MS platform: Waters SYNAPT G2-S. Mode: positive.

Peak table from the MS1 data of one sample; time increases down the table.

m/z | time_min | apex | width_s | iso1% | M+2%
1058.217 | 0.16 | 8.9e2 | 7 | - | -
124.077 | 0.29 | 4.6e2 | 12 | - | -
324.130 | 0.31 | 5.3e2 | 5 | - | -
984.187 | 0.31 | 4.4e2 | 9 | - | -
240.211 | 0.31 | 4.4e2 | 8 | - | -
1058.204 | 0.33 | 6.5e2 | 12 | - | -
984.207 | 0.33 | 6.4e2 | 4 | - | -
551.593 | 0.33 | 5.1e2 | 4 | - | -
307.104 | 0.33 | 4.4e2 | 25 | - | -
215.239 | 0.34 | 5.8e2 | 8 | - | -
332.275 | 0.34 | 4.9e2 | 1 | - | -
202.164 | 0.34 | 4.3e2 | 2 | - | -
269.078 | 0.35 | 8.5e2 | 31 | - | -
230.232 | 0.35 | 7.3e2 | 2 | - | -
1133.223 | 0.35 | 5.0e2 | 5 | - | -
836.182 | 0.35 | 4.4e2 | 9 | - | -
910.193 | 0.36 | 7.1e2 | 6 | - | -
503.066 | 0.36 | 4.7e2 | 5 | - | -
356.042 | 0.36 | 4.8e2 | 6 | - | -
984.198 | 0.36 | 8.5e2 | 10 | - | -
1132.215 | 0.36 | 5.6e2 | 5 | - | -
208.082 | 0.36 | 4.9e2 | 2 | - | -
342.681 | 0.37 | 4.6e2 | 22 | - | -
763.164 | 0.37 | 5.0e2 | 3 | - | -
762.151 | 0.38 | 5.7e2 | 4 | - | -
388.362 | 0.43 | 4.9e2 | 4 | - | -
74.925 | 0.46 | 5.6e2 | 21 | - | -
335.313 | 0.52 | 6.5e2 | 9 | - | -
985.199 | 0.52 | 4.7e2 | 5 | 56 | -
763.158 | 0.54 | 4.9e2 | 3 | - | -
488.471 | 0.54 | 4.6e2 | 5 | - | -
1058.209 | 0.54 | 8.8e2 | 4 | - | -
688.146 | 0.55 | 8.1e2 | 14 | - | -
356.042 | 0.55 | 5.1e2 | 5 | - | -
346.106 | 0.55 | 4.8e2 | 4 | - | -
537.130 | 0.59 | 8.5e2 | 4 | - | -
346.284 | 0.59 | 5.1e2 | 4 | - | -
1059.210 | 0.59 | 4.7e2 | 7 | - | -
836.175 | 0.59 | 6.3e2 | 1 | - | -
873.199 | 0.59 | 4.7e2 | 4 | - | -
1058.199 | 0.66 | 6.1e2 | 10 | - | -
240.217 | 0.66 | 5.2e2 | 4 | - | -
983.188 | 0.66 | 6.7e2 | 5 | - | -
613.130 | 0.66 | 6.3e2 | 8 | - | -
752.168 | 0.67 | 4.6e2 | 3 | - | -
429.055 | 0.75 | 6.7e2 | 24 | - | -
910.185 | 0.82 | 7.8e2 | 11 | - | -
253.101 | 0.82 | 4.7e2 | 10 | - | -
333.003 | 0.82 | 4.3e2 | 1 | - | -
503.068 | 0.83 | 7.0e2 | 7 | - | -
1058.214 | 0.83 | 8.4e2 | 5 | - | -
304.720 | 0.84 | 4.7e2 | 3 | - | -
402.377 | 0.85 | 6.7e2 | 9 | - | -
1129.212 | 0.88 | 8.5e2 | 5 | - | -
1058.202 | 0.88 | 5.5e2 | 11 | - | -
208.080 | 0.88 | 4.8e2 | 4 | - | -
984.195 | 0.89 | 7.6e2 | 9 | - | -
324.127 | 0.94 | 5.2e2 | 14 | - | -
388.365 | 1.00 | 6.2e2 | 2 | - | -
112.079 | 1.00 | 5.1e2 | 4 | - | -
332.282 | 1.00 | 4.4e2 | 2 | - | -
542.523 | 1.01 | 5.3e2 | 23 | 41 | -
335.315 | 1.01 | 7.1e2 | 4 | - | -
984.183 | 1.01 | 4.9e2 | 7 | - | -
348.299 | 1.02 | 8.5e2 | 7 | - | -
1132.224 | 1.02 | 6.7e2 | 4 | - | -
395.165 | 1.02 | 4.4e2 | 1 | - | -
177.100 | 1.03 | 4.4e2 | 11 | - | -
911.182 | 1.03 | 4.4e2 | 4 | - | -
836.172 | 1.04 | 7.4e2 | 20 | 50 | -
551.587 | 1.04 | 6.3e2 | 17 | - | -
613.139 | 1.05 | 6.3e2 | 5 | - | -
215.240 | 1.05 | 4.9e2 | 4 | - | -
984.202 | 1.06 | 8.0e2 | 8 | - | -
488.472 | 1.06 | 5.0e2 | 10 | - | -
356.042 | 1.06 | 4.6e2 | 13 | - | -
327.356 | 1.06 | 4.6e2 | 8 | - | -
340.683 | 1.09 | 5.8e2 | 7 | - | -
115.949 | 1.10 | 8.9e2 | 30 | - | -
516.201 | 1.10 | 6.0e2 | 20 | - | -
337.115 | 1.10 | 4.3e2 | 8 | - | -
761.146 | 1.19 | 6.8e2 | 6 | - | -
253.100 | 1.19 | 6.5e2 | 7 | - | -
114.886 | 1.20 | 5.6e2 | 7 | - | -
340.685 | 1.21 | 5.4e2 | 2 | - | -
151.086 | 1.21 | 5.3e2 | 13 | - | -
515.198 | 1.21 | 5.0e2 | 9 | - | -
340.990 | 1.21 | 4.4e2 | 8 | - | -
269.079 | 1.21 | 8.4e2 | 9 | 21 | -
542.522 | 1.21 | 4.4e2 | 7 | - | -
688.143 | 1.21 | 8.4e2 | 7 | - | -
763.158 | 1.22 | 4.6e2 | 5 | - | -
240.214 | 1.23 | 8.9e2 | 23 | - | -
335.315 | 1.23 | 7.6e2 | 5 | - | -
225.178 | 1.23 | 4.9e2 | 3 | - | -
1057.212 | 1.26 | 6.6e2 | 7 | - | -
158.001 | 1.27 | 5.6e2 | 5 | - | -
460.445 | 1.31 | 4.5e2 | 7 | - | -
332.901 | 1.32 | 4.4e2 | 9 | - | -
1058.207 | 1.32 | 5.6e2 | 7 | - | -
1057.223 | 1.32 | 5.1e2 | 3 | - | -
429.054 | 1.33 | 6.6e2 | 14 | - | -
1129.234 | 1.33 | 6.5e2 | 9 | - | -
335.316 | 1.35 | 6.3e2 | 7 | - | -
340.992 | 1.35 | 4.7e2 | 17 | - | -
836.173 | 1.36 | 8.3e2 | 11 | - | -
947.212 | 1.38 | 7.1e2 | 4 | - | -
874.194 | 1.38 | 6.1e2 | 4 | - | -
949.209 | 1.38 | 5.8e2 | 4 | - | -
401.288 | 1.39 | 8.8e2 | 4 | - | -
280.075 | 1.42 | 7.5e2 | 26 | - | -
910.189 | 1.42 | 6.4e2 | 7 | - | -
153.102 | 1.42 | 4.6e2 | 9 | - | -
346.282 | 1.44 | 6.3e2 | 4 | - | -
984.209 | 1.44 | 5.7e2 | 5 | - | -
376.328 | 1.44 | 7.1e2 | 2 | - | -
270.293 | 1.44 | 4.5e2 | 8 | - | -
596.153 | 1.44 | 9.1e2 | 4 | - | -
364.293 | 1.44 | 6.3e2 | 3 | - | -
202.165 | 1.45 | 8.5e2 | 4 | - | -
984.195 | 1.45 | 8.3e2 | 6 | 45 | -
911.176 | 1.45 | 4.7e2 | 3 | - | -
431.340 | 1.48 | 7.3e2 | 3 | - | -
338.137 | 1.48 | 6.5e2 | 8 | - | -
1057.209 | 1.49 | 9.1e2 | 10 | 61 | -
1055.225 | 1.49 | 8.8e2 | 5 | - | -
1130.230 | 1.49 | 7.1e2 | 3 | - | -
538.122 | 1.49 | 8.8e2 | 26 | - | -
613.139 | 1.49 | 5.3e2 | 1 | - | -
688.147 | 1.49 | 6.3e2 | 21 | 46 | -
564.315 | 1.52 | 8.4e2 | 3 | - | -
327.176 | 1.52 | 8.0e2 | 3 | - | -
476.269 | 1.52 | 7.8e2 | 3 | - | -
371.298 | 1.52 | 7.1e2 | 4 | - | -
124.078 | 1.52 | 5.6e2 | 10 | - | -
608.339 | 1.52 | 5.4e2 | 4 | - | -
696.380 | 1.52 | 4.5e2 | 4 | - | -
225.142 | 1.56 | 7.2e2 | 8 | - | -
352.188 | 1.56 | 7.3e2 | 6 | - | -
253.170 | 1.56 | 5.4e2 | 2 | - | -
183.099 | 1.56 | 5.3e2 | 9 | - | -
285.195 | 1.56 | 5.0e2 | 6 | - | -
170.116 | 1.58 | 7.5e2 | 12 | - | -
128.108 | 1.58 | 5.5e2 | 8 | - | -
649.248 | 1.58 | 5.0e2 | 4 | - | -
983.206 | 1.58 | 8.8e2 | 5 | - | -
256.945 | 1.58 | 8.9e2 | 9 | - | -
906.201 | 1.58 | 6.3e2 | 5 | - | -
982.211 | 1.61 | 8.6e2 | 3 | - | -
1131.219 | 1.61 | 6.9e2 | 4 | - | -
139.113 | 1.61 | 6.2e2 | 5 | - | -
211.128 | 1.62 | 4.8e2 | 4 | - | -
685.155 | 1.62 | 7.1e2 | 3 | - | -
686.152 | 1.63 | 6.9e2 | 5 | - | -
949.204 | 1.63 | 5.9e2 | 2 | - | -
909.176 | 1.63 | 4.6e2 | 3 | - | -
984.200 | 1.63 | 7.1e2 | 3 | - | -
1057.208 | 1.63 | 7.9e2 | 2 | - | -
685.154 | 1.66 | 7.5e2 | 2 | - | -
198.145 | 1.68 | 4.9e2 | 2 | - | -
836.178 | 1.68 | 4.6e2 | 2 | - | -
1058.206 | 1.68 | 6.9e2 | 2 | 60 | -
752.170 | 1.68 | 6.8e2 | 3 | 24 | -
395.164 | 1.69 | 4.6e2 | 1 | - | -
258.260 | 1.70 | 6.1e2 | 2 | - | -
211.128 | 1.70 | 5.0e2 | 3 | - | -
516.200 | 1.70 | 6.0e2 | 1 | - | -
687.149 | 1.71 | 5.7e2 | 2 | - | -
1055.198 | 1.73 | 8.4e2 | 2 | - | -
836.168 | 1.73 | 5.9e2 | 3 | - | -
908.171 | 1.74 | 6.4e2 | 5 | - | -
170.117 | 1.74 | 4.5e2 | 3 | - | -
1131.232 | 1.74 | 8.1e2 | 3 | - | -
1058.221 | 1.76 | 6.6e2 | 1 | - | -
170.115 | 1.80 | 5.3e2 | 3 | - | -
984.207 | 1.80 | 6.5e2 | 3 | - | -
762.162 | 1.81 | 6.1e2 | 4 | - | -
429.055 | 1.81 | 5.1e2 | 6 | - | -
948.209 | 1.84 | 6.9e2 | 3 | - | -
947.209 | 1.84 | 6.2e2 | 3 | - | -
1022.229 | 1.84 | 5.8e2 | 3 | - | -
873.197 | 1.84 | 5.5e2 | 6 | 88 | 88
687.144 | 1.84 | 5.3e2 | 7 | - | -
536.130 | 1.84 | 5.0e2 | 4 | - | -
111.083 | 1.85 | 8.9e2 | 7 | - | -
947.215 | 1.87 | 6.6e2 | 2 | - | -
836.175 | 1.89 | 6.1e2 | 3 | - | -
170.116 | 1.89 | 5.7e2 | 4 | - | -
947.214 | 1.89 | 5.3e2 | 2 | - | -
710.146 | 1.90 | 6.6e2 | 1 | - | -
333.307 | 1.91 | 5.9e2 | 6 | - | -
304.276 | 1.92 | 4.4e2 | 8 | - | -
280.075 | 1.92 | 6.9e2 | 12 | - | -
202.164 | 1.94 | 6.2e2 | 25 | - | -
338.139 | 1.94 | 5.1e2 | 5 | - | -
230.230 | 1.94 | 8.3e2 | 19 | - | -
215.239 | 1.95 | 5.3e2 | 8 | - | -
983.211 | 1.99 | 7.4e2 | 3 | - | -
688.150 | 1.99 | 8.7e2 | 5 | - | -
836.170 | 1.99 | 8.7e2 | 8 | - | -
